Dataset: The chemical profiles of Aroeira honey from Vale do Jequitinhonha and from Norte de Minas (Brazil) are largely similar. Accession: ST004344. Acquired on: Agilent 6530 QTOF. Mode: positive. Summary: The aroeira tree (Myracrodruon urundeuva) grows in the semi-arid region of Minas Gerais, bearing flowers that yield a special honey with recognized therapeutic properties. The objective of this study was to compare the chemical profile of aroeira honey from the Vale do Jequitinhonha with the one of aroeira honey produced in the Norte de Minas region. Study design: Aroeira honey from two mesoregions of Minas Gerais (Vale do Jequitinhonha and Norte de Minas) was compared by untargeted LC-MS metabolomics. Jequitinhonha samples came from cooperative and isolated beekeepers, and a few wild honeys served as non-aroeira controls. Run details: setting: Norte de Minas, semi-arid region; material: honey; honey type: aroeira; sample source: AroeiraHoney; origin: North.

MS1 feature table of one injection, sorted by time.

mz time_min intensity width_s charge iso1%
711.144 2.59 1.0e3 4 - -
703.194 2.60 5.0e3 3 2 57
110.071 2.60 3.3e3 9 - -
1190.369 2.60 2.9e3 7 2 89
549.093 2.60 1.7e3 11 - -
1182.376 2.60 1.6e3 5 2 92
1198.355 2.60 1.6e3 7 2 77
1013.316 2.61 4.0e3 7 1 43
1117.331 2.61 3.4e3 5 2 70
1110.849 2.61 1.6e3 5 - -
1271.393 2.61 1.3e3 6 2 133
867.245 2.61 1.2e3 7 - -
705.186 2.61 4.2e3 11 1 26
1101.351 2.61 2.2e3 6 2 104
1361.427 2.61 1.9e3 6 2 107
487.181 2.61 1.1e3 4 - -
1280.403 2.62 4.9e3 4 2 104
1288.387 2.62 2.4e3 4 2 88
1272.408 2.62 1.6e3 4 2 90
602.229 2.62 1.5e3 2 - -
644.238 2.63 4.7e3 4 - -
285.054 2.63 3.2e3 3 - -
370.155 2.63 3.0e3 3 - -
710.204 2.63 2.6e3 7 1 50
270.097 2.63 2.1e3 3 - -
1035.312 2.63 1.3e3 3 - -
1532.987 2.63 1.1e3 2 - -
1063.265 2.64 3.9e3 4 1 47
482.185 2.64 2.7e3 5 - -
901.213 2.64 1.6e3 7 - -
776.825 2.64 1.4e3 4 - -
516.162 2.65 5.0e3 10 2 55
1109.846 2.65 4.9e3 6 - -
526.148 2.65 1.5e3 7 - -
1085.262 2.65 1.5e3 3 - -
858.765 2.65 1.4e3 8 - -
548.157 2.65 1.3e3 4 - -
337.022 2.66 2.3e3 18 - -
1047.292 2.66 2.2e3 5 1 46
1083.270 2.66 1.9e3 3 - -
270.100 2.66 1.7e3 3 - -
336.166 2.66 1.5e3 5 - -
613.164 2.66 2.8e3 3 - -
532.638 2.66 2.4e3 9 - -
221.020 2.66 2.4e3 6 - -
533.146 2.66 2.0e3 10 - -
351.072 2.66 1.9e3 5 - -
124.076 2.66 1.9e3 3 - -
291.071 2.66 1.8e3 5 - -
345.100 2.66 1.4e3 5 - -
266.125 2.66 1.3e3 8 - -
560.098 2.66 1.2e3 10 - -
443.192 2.66 1.0e3 4 - -
288.109 2.67 4.5e3 4 - -
614.179 2.67 4.1e3 5 2 51
305.084 2.67 3.8e3 4 - -
264.076 2.67 3.1e3 7 - -
739.167 2.67 2.1e3 4 - -
317.083 2.67 1.9e3 4 - -
305.135 2.67 1.9e3 5 - -
358.149 2.67 1.8e3 6 - -
513.123 2.67 1.5e3 3 - -
761.230 2.67 1.3e3 2 - -
506.348 2.67 1.3e3 5 - -
510.153 2.67 1.2e3 3 - -
649.129 2.67 1.2e3 6 - -
387.038 2.67 1.1e3 9 - -
211.060 2.67 1.0e3 6 - -
307.011 2.68 4.5e3 9 - -
508.164 2.68 4.3e3 6 - -
354.108 2.68 3.3e3 7 - -
289.001 2.68 3.1e3 7 - -
111.054 2.68 3.1e3 6 - -
174.113 2.68 2.8e3 3 - -
434.121 2.68 2.7e3 10 2 54
346.110 2.68 2.4e3 2 - -
142.087 2.68 2.3e3 3 - -
379.034 2.68 2.2e3 5 - -
453.119 2.68 2.2e3 5 - -
439.052 2.68 2.2e3 7 - -
325.117 2.68 2.1e3 5 - -
246.135 2.68 2.1e3 5 - -
398.157 2.68 2.0e3 3 - -
428.118 2.68 2.0e3 3 - -
425.109 2.68 1.7e3 4 - -
271.041 2.68 1.6e3 11 - -
392.156 2.68 1.6e3 4 - -
180.087 2.68 1.6e3 7 - -
287.123 2.68 1.6e3 5 - -
367.172 2.68 1.4e3 8 - -
337.105 2.68 1.4e3 4 - -
382.133 2.68 1.3e3 5 - -
407.108 2.68 1.3e3 7 - -
348.163 2.68 1.1e3 4 - -
394.170 2.69 4.4e3 3 - -
264.144 2.69 3.3e3 5 - -
379.175 2.69 3.2e3 3 - -
396.187 2.69 3.2e3 5 - -
468.172 2.69 2.5e3 6 - -
188.091 2.69 2.2e3 18 - -
